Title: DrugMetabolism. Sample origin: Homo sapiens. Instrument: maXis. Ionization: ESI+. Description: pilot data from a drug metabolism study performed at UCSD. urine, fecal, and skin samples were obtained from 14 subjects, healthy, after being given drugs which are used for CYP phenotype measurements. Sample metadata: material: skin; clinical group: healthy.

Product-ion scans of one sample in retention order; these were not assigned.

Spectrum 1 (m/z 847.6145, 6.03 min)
(101.0917, 63)
(117.0855, 48)
(159.1352, 94)
(178.1267, 53)
(207.1457, 73)
(217.1787, 140)
(236.1687, 42)
(265.1851, 70)
(533.3746, 83)
(805.0076, 77)
(843.5766, 37)
(844.6236, 86)
(845.5674, 54)
(847.6118, 1000)

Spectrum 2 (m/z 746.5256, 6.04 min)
(101.0910, 531)
(115.0714, 407)
(117.0872, 1000)
(157.1206, 389)
(175.1308, 770)
(186.1232, 875)
(215.1421, 758)
(233.1735, 592)
(244.1648, 690)
(273.1858, 659)
(302.2087, 351)
(389.2513, 321)
(563.3754, 387)
(679.4651, 341)

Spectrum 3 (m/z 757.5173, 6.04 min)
(101.0905, 27)
(117.0867, 41)
(133.0861, 26)
(159.1338, 40)
(186.1238, 43)
(233.1750, 17)
(265.1655, 22)
(407.3532, 16)
(448.2958, 17)
(753.9778, 20)
(755.0426, 32)
(755.4325, 18)
(755.5568, 77)
(757.5170, 1000)

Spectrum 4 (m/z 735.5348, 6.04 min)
(99.0778, 237)
(108.0810, 346)
(117.0880, 569)
(137.1026, 424)
(166.1255, 225)
(175.1306, 765)
(204.1517, 198)
(233.1746, 1000)
(262.1975, 285)
(291.2166, 423)
(732.8076, 413)
(733.1399, 369)
(733.4786, 556)
(733.5412, 219)

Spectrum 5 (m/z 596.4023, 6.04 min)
(171.1346, 91)
(199.1659, 68)
(309.3258, 72)
(310.3140, 134)
(311.3124, 84)
(327.3315, 93)
(405.3528, 182)
(406.3547, 112)
(515.3964, 340)
(516.3987, 78)
(593.4107, 80)
(593.6005, 182)
(594.5967, 99)
(596.4012, 1000)

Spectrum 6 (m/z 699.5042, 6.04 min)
(133.0870, 424)
(159.1313, 621)
(175.1301, 565)
(217.1760, 424)
(227.1250, 571)
(233.1756, 515)
(397.2197, 742)
(415.2325, 869)
(416.2406, 419)
(511.3998, 667)
(681.4974, 1000)
(696.5325, 460)
(697.5459, 525)
(699.4942, 510)

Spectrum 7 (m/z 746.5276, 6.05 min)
(81.0263, 442)
(101.0922, 384)
(117.0874, 899)
(157.1012, 397)
(157.1188, 389)
(175.1321, 576)
(186.1222, 1000)
(215.1437, 961)
(244.1658, 703)
(273.1869, 848)
(302.2082, 525)
(447.2920, 468)
(505.3358, 534)
(621.4185, 366)

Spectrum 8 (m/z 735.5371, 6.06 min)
(99.0754, 203)
(101.0918, 217)
(108.0822, 514)
(115.0712, 423)
(117.0872, 959)
(137.1040, 516)
(157.1199, 204)
(166.1243, 387)
(175.1316, 1000)
(204.1519, 398)
(233.1747, 798)
(262.1945, 314)
(291.2212, 401)
(367.2688, 206)

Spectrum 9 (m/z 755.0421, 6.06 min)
(81.0252, 582)
(101.0916, 793)
(117.0884, 1000)
(133.0814, 587)
(159.1392, 519)
(175.1334, 434)
(217.1806, 519)
(233.1742, 608)
(337.1058, 820)
(389.2549, 455)
(447.2943, 571)
(752.5043, 413)
(753.4878, 735)
(755.0421, 783)

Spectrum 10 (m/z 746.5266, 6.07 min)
(81.0264, 344)
(117.0868, 768)
(175.1317, 621)
(186.1226, 1000)
(215.1444, 998)
(244.1650, 788)
(273.1871, 848)
(302.2088, 503)
(331.2260, 317)
(389.2540, 383)
(447.2933, 321)
(505.3371, 382)
(563.3749, 368)
(679.4585, 308)

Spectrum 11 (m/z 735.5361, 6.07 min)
(99.0757, 174)
(108.0816, 736)
(115.0716, 321)
(117.0876, 1000)
(137.1045, 522)
(157.1214, 314)
(166.1253, 464)
(175.1316, 961)
(195.1459, 199)
(204.1530, 445)
(233.1749, 753)
(262.1974, 350)
(291.2166, 458)
(349.2562, 215)

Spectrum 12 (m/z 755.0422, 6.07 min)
(101.0935, 328)
(117.0857, 286)
(159.1359, 386)
(175.1321, 266)
(186.1185, 300)
(217.1812, 414)
(233.1708, 500)
(244.1653, 441)
(273.1844, 376)
(337.1037, 479)
(621.4258, 352)
(752.5352, 276)
(753.4886, 583)
(755.0415, 1000)

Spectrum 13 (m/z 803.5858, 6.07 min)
(117.0870, 95)
(159.1372, 90)
(175.1343, 63)
(207.1456, 58)
(217.1785, 73)
(265.1771, 38)
(415.2721, 55)
(760.7383, 65)
(761.2373, 52)
(799.5805, 57)
(800.5381, 40)
(800.6299, 40)
(801.5515, 72)
(803.5848, 1000)

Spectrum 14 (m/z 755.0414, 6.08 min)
(101.0921, 414)
(175.1301, 465)
(186.1204, 808)
(217.1753, 662)
(233.1742, 485)
(273.1839, 545)
(331.2209, 662)
(337.1020, 1000)
(447.2809, 439)
(505.3384, 429)
(563.3829, 439)
(621.4149, 505)
(753.4902, 727)
(755.0349, 667)

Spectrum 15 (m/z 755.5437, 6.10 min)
(81.0253, 277)
(87.0763, 310)
(99.0773, 282)
(101.0899, 340)
(117.0885, 345)
(159.1342, 589)
(186.1245, 274)
(244.1674, 351)
(337.1037, 318)
(752.4932, 381)
(752.8212, 271)
(753.4803, 425)
(753.5380, 271)
(755.5525, 1000)

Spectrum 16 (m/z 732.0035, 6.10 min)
(99.0750, 366)
(101.0911, 385)
(108.0818, 613)
(115.0712, 394)
(117.0869, 736)
(137.1032, 926)
(157.1204, 361)
(159.1343, 337)
(166.1253, 399)
(175.1305, 821)
(204.1509, 295)
(233.1754, 1000)
(291.2153, 369)
(728.2159, 309)

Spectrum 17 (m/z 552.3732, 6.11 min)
(80.0483, 36)
(171.1383, 54)
(173.1111, 37)
(239.2352, 36)
(277.2152, 65)
(298.3460, 32)
(471.3700, 97)
(550.6282, 1000)
(552.3764, 683)

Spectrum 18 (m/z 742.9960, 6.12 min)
(99.0743, 202)
(101.0916, 228)
(115.0716, 475)
(117.0883, 419)
(157.0998, 278)
(159.1352, 275)
(175.1299, 483)
(186.1230, 379)
(215.1413, 244)
(233.1745, 209)
(244.1685, 236)
(447.2909, 350)
(621.4135, 287)
(742.9968, 1000)

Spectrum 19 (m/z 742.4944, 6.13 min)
(115.0697, 91)
(117.0872, 120)
(159.1365, 132)
(185.1156, 85)
(186.1229, 90)
(215.1425, 106)
(233.1727, 91)
(244.1676, 106)
(429.3755, 81)
(505.3327, 106)
(738.7178, 130)
(739.5673, 190)
(740.5823, 95)
(742.4956, 1000)

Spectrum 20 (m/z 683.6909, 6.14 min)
(81.0250, 223)
(101.0938, 246)
(117.0872, 276)
(159.1366, 327)
(217.1784, 221)
(291.2229, 164)
(337.1055, 195)
(338.1068, 166)
(365.1362, 367)
(366.1397, 548)
(603.4469, 758)
(604.4498, 231)
(681.5290, 212)
(683.6838, 1000)

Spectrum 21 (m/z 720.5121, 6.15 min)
(108.0838, 378)
(117.0883, 676)
(159.1360, 394)
(175.1315, 591)
(233.1754, 737)
(716.5356, 344)
(716.7042, 1000)
(716.9558, 533)
(717.2020, 772)
(717.4586, 514)
(717.5358, 865)
(717.7057, 417)
(717.8097, 463)
(718.5377, 351)

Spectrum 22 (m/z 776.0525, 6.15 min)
(117.0857, 585)
(159.1361, 716)
(175.1290, 427)
(186.1235, 272)
(215.1447, 383)
(233.1771, 598)
(244.1650, 730)
(273.1864, 518)
(302.2052, 434)
(389.2605, 270)
(772.5251, 1000)
(772.5861, 390)
(773.0278, 725)
(773.5222, 547)

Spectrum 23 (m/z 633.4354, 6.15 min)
(117.0828, 95)
(159.1339, 88)
(171.1387, 70)
(175.1321, 84)
(273.1913, 74)
(283.1767, 83)
(630.0779, 133)
(630.4076, 273)
(630.4852, 94)
(630.7433, 154)
(631.0679, 113)
(631.4493, 199)
(631.4895, 91)
(633.4361, 1000)

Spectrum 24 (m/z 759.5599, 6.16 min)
(115.0704, 47)
(117.0868, 182)
(137.1037, 59)
(159.1363, 80)
(175.1297, 75)
(217.1827, 49)
(337.1071, 104)
(756.4904, 108)
(757.0087, 114)
(757.1569, 49)
(757.5195, 529)
(757.5973, 78)
(758.0263, 586)
(759.5602, 1000)

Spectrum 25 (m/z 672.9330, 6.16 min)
(117.0892, 156)
(133.0830, 202)
(159.1369, 146)
(166.0872, 158)
(175.1295, 163)
(178.1255, 263)
(199.1737, 135)
(217.1836, 233)
(413.3075, 135)
(669.4176, 146)
(669.9453, 167)
(670.4635, 205)
(670.9350, 133)
(672.9288, 1000)

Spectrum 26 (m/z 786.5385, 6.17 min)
(101.0900, 33)
(117.0877, 57)
(175.1303, 24)
(217.1787, 27)
(337.1095, 26)
(365.1393, 90)
(485.3309, 26)
(691.4959, 28)
(783.5916, 114)
(783.8619, 49)
(784.0603, 41)
(784.5510, 70)
(784.5956, 62)
(786.5380, 1000)

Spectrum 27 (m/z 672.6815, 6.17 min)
(89.0536, 109)
(101.0920, 155)
(117.0889, 157)
(133.0828, 151)
(159.1330, 180)
(175.1286, 172)
(178.1236, 120)
(207.1430, 187)
(232.1257, 141)
(233.1730, 157)
(411.3744, 108)
(669.4474, 212)
(669.9399, 219)
(672.6788, 1000)

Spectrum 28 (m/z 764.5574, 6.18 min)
(99.0757, 219)
(108.0813, 233)
(117.0875, 615)
(137.1034, 268)
(157.1192, 275)
(159.1371, 184)
(166.1248, 318)
(175.1308, 1000)
(195.1478, 246)
(204.1533, 346)
(233.1744, 755)
(262.1964, 357)
(291.2152, 337)
(761.5645, 243)

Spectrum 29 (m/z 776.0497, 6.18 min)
(117.0877, 712)
(175.1295, 732)
(186.1230, 779)
(215.1435, 1000)
(244.1667, 587)
(273.1862, 550)
(302.2066, 443)
(389.2566, 404)
(447.2956, 439)
(505.3316, 474)
(563.3746, 428)
(621.4158, 411)
(679.4622, 505)
(737.5046, 436)

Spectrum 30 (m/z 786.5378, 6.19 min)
(117.0892, 18)
(159.1358, 29)
(175.1302, 24)
(217.1761, 18)
(233.1782, 13)
(365.1353, 44)
(782.4940, 14)
(783.5448, 39)
(783.5952, 34)
(784.0525, 25)
(784.1907, 17)
(784.4452, 12)
(784.5547, 53)
(786.5388, 1000)

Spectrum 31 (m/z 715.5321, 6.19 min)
(103.0704, 60)
(117.0880, 126)
(133.0809, 79)
(159.1334, 119)
(207.1464, 104)
(217.1806, 114)
(233.1751, 124)
(236.1685, 137)
(672.6805, 60)
(712.4545, 69)
(712.8398, 93)
(713.2424, 103)
(713.5115, 91)
(715.5336, 1000)

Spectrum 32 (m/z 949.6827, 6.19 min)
(223.0720, 27)
(506.3562, 22)
(525.4139, 25)
(659.2672, 25)
(724.3989, 29)
(867.5986, 41)
(868.5927, 23)
(928.5491, 25)
(945.6419, 46)
(945.7364, 26)
(946.6555, 34)
(947.6250, 25)
(947.7302, 23)
(949.6807, 1000)

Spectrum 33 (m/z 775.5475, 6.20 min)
(99.0765, 343)
(101.0924, 253)
(115.0713, 305)
(117.0874, 410)
(175.1320, 665)
(186.1228, 1000)
(215.1451, 608)
(233.1749, 298)
(244.1660, 832)
(273.1863, 733)
(302.2078, 511)
(302.7079, 251)
(447.2914, 341)
(505.3304, 391)

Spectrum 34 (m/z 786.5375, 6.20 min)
(101.0925, 12)
(117.0862, 18)
(175.1288, 14)
(186.1272, 14)
(365.1311, 14)
(679.4591, 11)
(737.5022, 12)
(783.5426, 26)
(783.5845, 18)
(783.8771, 23)
(784.0592, 25)
(784.2177, 19)
(784.5730, 34)
(786.5389, 1000)

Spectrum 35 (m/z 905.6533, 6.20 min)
(117.0840, 20)
(133.0796, 28)
(171.1394, 20)
(195.1525, 20)
(337.1052, 31)
(823.5735, 17)
(845.2188, 30)
(901.6401, 21)
(901.7188, 19)
(902.5854, 24)
(902.6412, 21)
(903.6137, 17)
(903.9056, 41)
(905.6525, 1000)

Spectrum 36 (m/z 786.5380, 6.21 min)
(117.0859, 20)
(157.1206, 11)
(175.1282, 18)
(244.1679, 13)
(365.1363, 20)
(389.2488, 11)
(505.3387, 13)
(679.4594, 14)
(783.5698, 14)
(783.5974, 12)
(783.8687, 17)
(784.0577, 42)
(784.5587, 39)
(786.5387, 1000)

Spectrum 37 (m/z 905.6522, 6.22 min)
(592.4559, 17)
(687.4875, 14)
(823.5717, 28)
(845.2025, 28)
(846.2009, 14)
(861.8005, 13)
(901.6335, 16)
(901.7020, 14)
(902.6270, 13)
(902.6646, 15)
(903.6110, 24)
(903.7189, 13)
(903.9910, 16)
(905.6521, 1000)

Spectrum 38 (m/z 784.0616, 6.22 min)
(81.0255, 492)
(133.0819, 806)
(157.1021, 486)
(159.1341, 623)
(175.1335, 886)
(215.1444, 503)
(217.1755, 566)
(233.1746, 577)
(244.1658, 509)
(365.1384, 611)
(389.2523, 754)
(447.3001, 714)
(781.5782, 1000)
(784.0515, 955)

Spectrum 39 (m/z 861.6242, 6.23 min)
(101.0917, 18)
(117.0886, 36)
(159.1372, 53)
(217.1783, 20)
(236.1653, 17)
(241.1635, 17)
(780.5575, 31)
(786.5397, 24)
(857.9078, 19)
(858.5806, 20)
(859.5419, 142)
(859.5775, 98)
(859.8876, 108)
(861.6257, 1000)

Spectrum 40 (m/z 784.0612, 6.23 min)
(81.0253, 294)
(117.0882, 757)
(159.1366, 1000)
(175.1285, 438)
(186.1172, 346)
(217.1788, 478)
(233.1740, 364)
(365.1374, 474)
(389.2509, 441)
(563.3735, 816)
(737.5092, 408)
(780.5556, 305)
(781.5836, 397)
(784.0576, 798)

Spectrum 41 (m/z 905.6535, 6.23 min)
(199.1670, 14)
(361.2700, 15)
(403.1625, 17)
(591.4599, 20)
(823.0183, 18)
(823.5594, 35)
(830.6887, 15)
(833.8710, 16)
(901.6188, 16)
(901.6965, 26)
(902.7107, 28)
(903.1550, 17)
(903.6225, 27)
(905.6522, 1000)

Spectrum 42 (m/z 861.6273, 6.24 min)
(89.0566, 15)
(101.0921, 16)
(159.1357, 33)
(171.1386, 17)
(236.1717, 15)
(517.4010, 24)
(779.5478, 15)
(857.6450, 21)
(858.5861, 17)
(858.6562, 19)
(859.5625, 44)
(859.8873, 72)
(860.0800, 22)
(861.6262, 1000)

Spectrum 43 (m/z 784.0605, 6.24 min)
(117.0858, 341)
(159.1355, 321)
(175.1302, 438)
(186.1246, 242)
(207.1437, 221)
(215.1437, 282)
(217.1815, 249)
(233.1710, 267)
(273.1916, 216)
(365.1433, 468)
(447.2959, 277)
(563.3784, 270)
(742.4625, 242)
(784.0557, 1000)

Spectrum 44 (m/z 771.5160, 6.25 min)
(117.0869, 383)
(159.1358, 321)
(175.1311, 376)
(186.1222, 474)
(215.1438, 494)
(233.1737, 409)
(244.1640, 515)
(302.2061, 309)
(389.2535, 333)
(447.2924, 621)
(505.3379, 335)
(621.4185, 348)
(679.4617, 430)
(771.5127, 1000)

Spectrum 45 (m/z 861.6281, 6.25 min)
(101.0935, 13)
(159.1363, 20)
(365.1409, 16)
(517.3825, 16)
(519.4004, 13)
(779.5490, 22)
(801.8577, 13)
(857.6226, 18)
(857.6699, 17)
(858.5339, 17)
(858.6312, 24)
(859.5602, 57)
(859.8569, 12)
(861.6268, 1000)

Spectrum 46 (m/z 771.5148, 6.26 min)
(117.0862, 231)
(175.1308, 308)
(186.1216, 333)
(215.1438, 313)
(244.1649, 295)
(273.1871, 158)
(302.2084, 208)
(389.2516, 233)
(447.2962, 188)
(505.3355, 216)
(563.3768, 201)
(679.4616, 182)
(737.5065, 148)
(771.5130, 1000)

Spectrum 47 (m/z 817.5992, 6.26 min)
(101.0923, 40)
(159.1389, 60)
(207.1454, 43)
(217.1785, 44)
(233.1808, 32)
(236.1675, 26)
(735.5228, 23)
(786.5447, 25)
(814.2023, 26)
(815.5273, 153)
(815.8629, 294)
(815.9571, 28)
(816.0754, 24)
(817.6002, 1000)

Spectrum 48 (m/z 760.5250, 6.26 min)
(87.0390, 376)
(108.0828, 562)
(115.0714, 376)
(117.0872, 983)
(137.1043, 674)
(157.1196, 284)
(159.1356, 305)
(166.1249, 277)
(175.1303, 915)
(200.1190, 300)
(204.1530, 304)
(233.1759, 1000)
(262.1955, 367)
(291.2196, 317)

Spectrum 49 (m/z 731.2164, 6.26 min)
(87.0754, 94)
(89.0563, 75)
(101.0922, 265)
(103.0696, 76)
(117.0879, 309)
(133.0831, 118)
(159.1343, 223)
(177.1095, 113)
(217.1758, 194)
(261.1081, 101)
(291.2176, 91)
(728.5168, 88)
(729.5424, 152)
(731.2161, 1000)

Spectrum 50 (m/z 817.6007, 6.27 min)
(101.0930, 17)
(117.0859, 19)
(159.1348, 43)
(207.1485, 22)
(217.1795, 27)
(236.1715, 20)
(735.5289, 20)
(813.6564, 34)
(814.5405, 34)
(815.0608, 17)
(815.5320, 146)
(815.8640, 167)
(816.0580, 57)
(817.6005, 1000)

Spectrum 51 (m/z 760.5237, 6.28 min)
(87.0384, 259)
(101.0914, 328)
(108.0817, 436)
(117.0870, 1000)
(137.1029, 228)
(157.1204, 254)
(159.1364, 455)
(175.1309, 744)
(200.1183, 227)
(204.1522, 304)
(217.1785, 258)
(233.1753, 519)
(262.1946, 233)
(291.2203, 329)

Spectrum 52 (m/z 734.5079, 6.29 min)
(117.0866, 48)
(127.1090, 67)
(159.1328, 41)
(175.1318, 49)
(261.1109, 62)
(327.2536, 1000)
(328.2559, 192)
(329.2613, 41)
(671.4031, 54)
(673.3993, 42)
(689.4119, 38)
(731.2200, 101)
(731.4677, 59)
(731.7185, 66)

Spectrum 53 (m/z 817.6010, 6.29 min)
(117.0880, 19)
(159.1382, 28)
(171.1344, 34)
(217.1840, 18)
(327.2596, 44)
(493.3481, 29)
(735.5148, 17)
(814.5519, 28)
(814.6238, 28)
(815.0512, 29)
(815.5493, 133)
(815.8469, 31)
(816.0628, 171)
(817.5995, 1000)

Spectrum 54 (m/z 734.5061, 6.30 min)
(101.0919, 93)
(103.0702, 69)
(117.0879, 131)
(159.1352, 199)
(175.1333, 81)
(261.1088, 132)
(267.1558, 63)
(327.2536, 1000)
(328.2578, 217)
(671.3975, 61)
(730.5526, 65)
(731.2119, 112)
(731.4550, 160)
(731.5587, 73)

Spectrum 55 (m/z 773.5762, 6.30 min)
(101.0933, 55)
(117.0864, 69)
(159.1348, 60)
(175.1322, 57)
(207.1467, 29)
(233.1711, 36)
(244.1608, 48)
(273.1857, 29)
(769.6790, 32)
(770.5158, 30)
(771.5092, 251)
(771.8337, 150)
(772.0148, 138)
(773.5748, 1000)

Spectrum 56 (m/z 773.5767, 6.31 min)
(117.0879, 73)
(159.1369, 52)
(175.1279, 41)
(186.1212, 25)
(207.1475, 36)
(215.1440, 37)
(217.1798, 28)
(236.1669, 26)
(770.5612, 26)
(771.5059, 210)
(771.6751, 27)
(771.8389, 214)
(772.0157, 98)
(773.5745, 1000)

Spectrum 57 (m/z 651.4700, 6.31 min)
(101.0911, 60)
(117.0890, 74)
(133.0827, 53)
(159.1351, 162)
(207.1452, 50)
(217.1812, 82)
(233.1691, 62)
(265.1880, 61)
(337.1035, 1000)
(338.1041, 181)
(648.4879, 83)
(649.4213, 106)
(649.4943, 83)
(649.7557, 78)

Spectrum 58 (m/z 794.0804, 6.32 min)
(101.0935, 242)
(108.0822, 145)
(117.0875, 293)
(137.1041, 141)
(175.1316, 594)
(204.1512, 205)
(233.1753, 514)
(262.1905, 138)
(291.2165, 162)
(320.2397, 148)
(367.2703, 152)
(789.6039, 179)
(790.6123, 1000)
(791.6052, 331)

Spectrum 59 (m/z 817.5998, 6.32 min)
(117.0883, 40)
(159.1393, 38)
(813.5854, 42)
(814.0555, 35)
(814.5514, 188)
(815.0553, 221)
(815.5602, 1000)
(815.6335, 43)
(816.0613, 975)
(817.6000, 920)

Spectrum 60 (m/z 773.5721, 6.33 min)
(81.0251, 25)
(101.0917, 23)
(159.1358, 28)
(175.1328, 16)
(217.1796, 26)
(769.6310, 16)
(770.6761, 19)
(771.5075, 106)
(771.5900, 18)
(771.6524, 15)
(771.8329, 117)
(771.9539, 21)
(772.0221, 22)
(773.5748, 1000)

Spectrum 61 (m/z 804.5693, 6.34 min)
(101.0922, 558)
(117.0875, 765)
(157.1200, 497)
(175.1290, 682)
(185.1139, 609)
(186.1226, 941)
(215.1444, 974)
(244.1666, 1000)
(273.1871, 907)
(302.2088, 599)
(331.2277, 485)
(447.2962, 481)
(505.3379, 476)
(737.5042, 452)

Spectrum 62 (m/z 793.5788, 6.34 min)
(99.0760, 327)
(101.0905, 262)
(108.0825, 551)
(115.0700, 317)
(117.0873, 660)
(137.1041, 449)
(157.1203, 432)
(175.1320, 1000)
(204.1533, 444)
(233.1737, 719)
(262.1955, 203)
(291.2142, 357)
(789.6032, 738)
(790.6023, 520)

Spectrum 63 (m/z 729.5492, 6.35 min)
(101.0920, 29)
(117.0872, 48)
(159.1353, 61)
(178.1247, 37)
(217.1788, 65)
(236.1695, 30)
(685.4359, 138)
(686.4415, 68)
(687.4407, 39)
(726.1677, 36)
(727.4745, 150)
(727.5674, 30)
(727.8071, 316)
(729.5480, 1000)

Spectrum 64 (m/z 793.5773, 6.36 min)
(99.0751, 235)
(108.0819, 295)
(115.0718, 304)
(117.0878, 540)
(137.1040, 521)
(157.1209, 279)
(166.1258, 255)
(175.1303, 1000)
(204.1527, 315)
(233.1748, 915)
(262.1964, 385)
(291.2163, 230)
(789.6057, 513)
(790.6119, 375)

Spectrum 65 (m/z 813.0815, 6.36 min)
(99.0753, 213)
(117.0892, 343)
(233.1723, 271)
(244.1672, 265)
(302.2143, 439)
(389.2521, 232)
(447.2927, 273)
(505.3311, 312)
(561.3679, 238)
(621.4183, 365)
(679.4546, 420)
(796.5399, 196)
(811.5167, 307)
(813.0803, 1000)

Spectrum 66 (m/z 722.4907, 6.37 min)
(81.0276, 46)
(159.1365, 123)
(439.1978, 46)
(495.2667, 158)
(496.2623, 48)
(551.3286, 178)
(552.3345, 102)
(607.3895, 429)
(608.3946, 118)
(663.4543, 1000)
(664.4569, 477)
(665.4589, 104)
(685.4329, 144)
(686.4451, 85)

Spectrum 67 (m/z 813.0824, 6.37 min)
(117.0873, 348)
(157.1144, 272)
(159.1349, 421)
(171.1370, 261)
(175.1279, 301)
(186.1208, 486)
(233.1752, 312)
(244.1665, 537)
(302.2083, 461)
(447.2903, 295)
(505.3440, 267)
(563.3719, 301)
(810.5080, 261)
(813.0767, 1000)

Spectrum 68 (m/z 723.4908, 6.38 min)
(171.1389, 48)
(327.0781, 48)
(439.2023, 89)
(495.2644, 202)
(496.2685, 66)
(551.3282, 337)
(552.3338, 89)
(607.3939, 515)
(608.3997, 116)
(663.4543, 1000)
(664.4564, 468)
(665.4546, 95)
(685.4337, 253)
(686.4364, 90)

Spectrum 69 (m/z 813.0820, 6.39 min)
(101.0913, 311)
(117.0852, 258)
(157.1006, 279)
(157.1204, 386)
(159.1378, 596)
(175.1313, 648)
(389.2508, 272)
(447.2943, 308)
(563.3745, 308)
(737.5010, 274)
(795.5411, 265)
(804.5909, 297)
(811.5243, 326)
(813.0847, 1000)

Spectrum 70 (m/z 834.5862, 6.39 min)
(101.0903, 527)
(117.0870, 659)
(159.1357, 1000)
(173.0762, 532)
(233.1752, 505)
(236.1658, 637)
(244.1632, 900)
(273.1877, 486)
(389.2612, 554)
(505.3390, 741)
(830.5671, 891)
(831.0748, 941)
(831.6166, 982)
(832.6168, 491)

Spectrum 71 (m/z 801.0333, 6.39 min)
(117.0867, 651)
(175.1295, 428)
(186.1225, 559)
(215.1457, 352)
(244.1655, 397)
(273.1873, 431)
(302.2068, 326)
(389.2512, 427)
(447.2938, 424)
(505.3347, 458)
(563.3730, 327)
(621.4183, 392)
(679.4555, 411)
(801.0333, 1000)

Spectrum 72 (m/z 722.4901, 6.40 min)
(383.1479, 31)
(439.1999, 53)
(495.2665, 159)
(496.2722, 55)
(551.3280, 199)
(552.3391, 76)
(553.3355, 31)
(607.3917, 341)
(608.3950, 152)
(663.4555, 1000)
(664.4580, 518)
(665.4598, 100)
(685.4380, 138)

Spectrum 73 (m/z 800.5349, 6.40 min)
(117.0871, 592)
(175.1320, 582)
(186.1232, 486)
(215.1442, 583)
(233.1737, 481)
(244.1662, 602)
(273.1861, 391)
(302.2083, 343)
(389.2581, 282)
(505.3315, 315)
(563.3822, 285)
(621.4259, 410)
(797.6089, 309)
(800.5331, 1000)

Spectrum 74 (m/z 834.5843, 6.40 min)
(117.0871, 453)
(157.1199, 329)
(159.1361, 858)
(173.0750, 494)
(175.1305, 337)
(186.1211, 342)
(217.1795, 564)
(244.1684, 344)
(331.2248, 463)
(621.4105, 314)
(830.5630, 1000)
(831.0687, 775)
(831.6149, 982)
(832.6179, 499)

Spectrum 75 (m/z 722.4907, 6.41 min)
(159.1396, 46)
(383.1422, 44)
(439.2014, 76)
(495.2662, 142)
(496.2813, 40)
(551.3277, 193)
(552.3362, 79)
(607.3900, 333)
(608.3936, 134)
(663.4543, 1000)
(664.4575, 577)
(665.4595, 87)
(685.4377, 98)
(686.4442, 45)

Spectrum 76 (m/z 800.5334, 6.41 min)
(117.0874, 551)
(159.1358, 258)
(175.1318, 378)
(186.1249, 308)
(215.1446, 397)
(244.1655, 341)
(273.1870, 301)
(447.2937, 282)
(505.3321, 313)
(563.3790, 235)
(621.4207, 245)
(679.4566, 261)
(797.6028, 230)
(800.5351, 1000)

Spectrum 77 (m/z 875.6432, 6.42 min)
(217.1043, 490)
(217.1758, 30)
(218.1062, 71)
(309.2661, 43)
(360.7528, 31)
(390.2996, 28)
(561.3989, 43)
(663.4698, 32)
(820.8752, 27)
(871.6481, 27)
(872.5682, 30)
(872.6921, 27)
(873.6322, 44)
(875.6431, 1000)

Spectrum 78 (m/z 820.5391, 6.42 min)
(159.1338, 70)
(175.1308, 66)
(217.1829, 35)
(233.1745, 33)
(265.1895, 31)
(816.0588, 277)
(816.5628, 1000)
(817.0638, 578)
(817.5696, 161)
(817.5901, 161)
(818.5939, 63)
(820.5323, 156)

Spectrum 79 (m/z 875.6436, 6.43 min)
(99.0752, 40)
(117.0871, 48)
(143.1046, 37)
(159.1354, 62)
(217.1035, 682)
(218.1094, 76)
(302.6992, 39)
(505.3471, 39)
(800.5631, 41)
(820.5453, 74)
(872.1058, 38)
(872.5883, 61)
(873.6772, 72)
(875.6411, 1000)

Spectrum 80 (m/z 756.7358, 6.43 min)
(87.0767, 170)
(101.0934, 182)
(133.0847, 417)
(159.1374, 587)
(177.1085, 216)
(207.1510, 184)
(217.1773, 260)
(233.1788, 197)
(265.1888, 197)
(302.2121, 172)
(753.5878, 369)
(754.5173, 180)
(754.5906, 330)
(756.7300, 1000)

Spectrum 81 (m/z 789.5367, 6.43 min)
(87.0405, 295)
(99.0754, 320)
(108.0825, 316)
(115.0704, 396)
(117.0873, 962)
(137.1037, 472)
(159.1364, 722)
(166.1266, 291)
(175.1307, 1000)
(200.1217, 307)
(217.1821, 354)
(233.1750, 693)
(786.5195, 331)
(787.5798, 394)

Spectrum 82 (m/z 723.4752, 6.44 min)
(217.1754, 66)
(439.2048, 150)
(495.2675, 285)
(496.2678, 65)
(551.3293, 307)
(552.3304, 157)
(607.3931, 417)
(608.3898, 246)
(663.4547, 1000)
(664.4584, 450)
(665.4551, 143)
(685.4373, 193)
(686.4361, 88)
(721.5586, 57)

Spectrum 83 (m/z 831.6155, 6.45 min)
(89.0561, 50)
(115.0739, 43)
(159.1348, 85)
(186.1229, 50)
(215.1480, 56)
(233.1745, 65)
(236.1674, 57)
(244.1654, 62)
(679.4609, 56)
(776.5062, 50)
(829.0831, 46)
(829.5554, 44)
(829.5975, 75)
(831.6180, 1000)

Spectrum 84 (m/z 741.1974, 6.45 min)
(117.0880, 607)
(133.0814, 370)
(159.1363, 1000)
(175.1317, 431)
(178.1235, 458)
(217.1761, 496)
(239.0964, 485)
(299.0615, 935)
(300.0517, 385)
(356.0688, 412)
(359.0267, 363)
(429.0894, 370)
(503.1071, 420)
(739.5739, 405)

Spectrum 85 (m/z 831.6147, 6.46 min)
(117.0861, 92)
(159.1346, 54)
(173.0780, 81)
(175.1299, 55)
(235.1606, 45)
(273.1849, 36)
(302.2066, 53)
(563.3729, 34)
(677.4421, 33)
(776.1706, 47)
(827.5974, 41)
(829.5938, 41)
(829.6423, 41)
(831.6177, 1000)

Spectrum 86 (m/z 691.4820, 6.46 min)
(89.0543, 76)
(101.0926, 140)
(117.0877, 277)
(133.0831, 94)
(159.1346, 250)
(161.1131, 126)
(175.1303, 91)
(217.1781, 76)
(233.1696, 88)
(291.2162, 86)
(688.9923, 76)
(689.4585, 128)
(689.5441, 80)
(691.4781, 1000)

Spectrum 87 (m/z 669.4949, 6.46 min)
(87.0762, 249)
(99.0383, 145)
(101.0914, 515)
(102.0940, 165)
(117.0869, 680)
(118.0926, 172)
(146.1079, 199)
(159.1351, 1000)
(175.1298, 586)
(217.1787, 616)
(233.1737, 357)
(666.0828, 162)
(666.4870, 158)
(667.5472, 151)

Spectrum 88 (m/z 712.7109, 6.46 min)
(81.0255, 291)
(89.0543, 316)
(99.0777, 258)
(101.0931, 323)
(117.0887, 438)
(133.0830, 236)
(159.1364, 518)
(175.1303, 323)
(207.1439, 323)
(217.1788, 234)
(233.1733, 243)
(709.5565, 759)
(710.5687, 222)
(712.7056, 1000)

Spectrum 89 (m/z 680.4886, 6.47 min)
(81.0273, 215)
(101.0928, 137)
(117.0865, 120)
(159.1363, 211)
(175.1310, 158)
(178.1240, 88)
(207.1458, 171)
(217.1779, 171)
(233.1718, 111)
(236.1713, 137)
(337.1035, 312)
(365.1361, 1000)
(366.1405, 121)
(677.4821, 72)

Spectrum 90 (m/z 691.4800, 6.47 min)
(89.0561, 56)
(101.0890, 121)
(103.0706, 66)
(117.0872, 132)
(133.0796, 80)
(159.1335, 186)
(175.1323, 111)
(178.1267, 145)
(323.2331, 58)
(379.2484, 64)
(688.9979, 72)
(689.4733, 112)
(689.8254, 58)
(691.4772, 1000)

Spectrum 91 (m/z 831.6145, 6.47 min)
(173.0723, 49)
(175.1328, 50)
(186.1209, 41)
(215.1490, 37)
(233.1776, 46)
(234.1811, 37)
(272.1773, 44)
(273.1823, 114)
(273.2076, 51)
(389.2537, 39)
(505.3327, 53)
(621.4155, 39)
(829.0551, 37)
(831.6151, 1000)
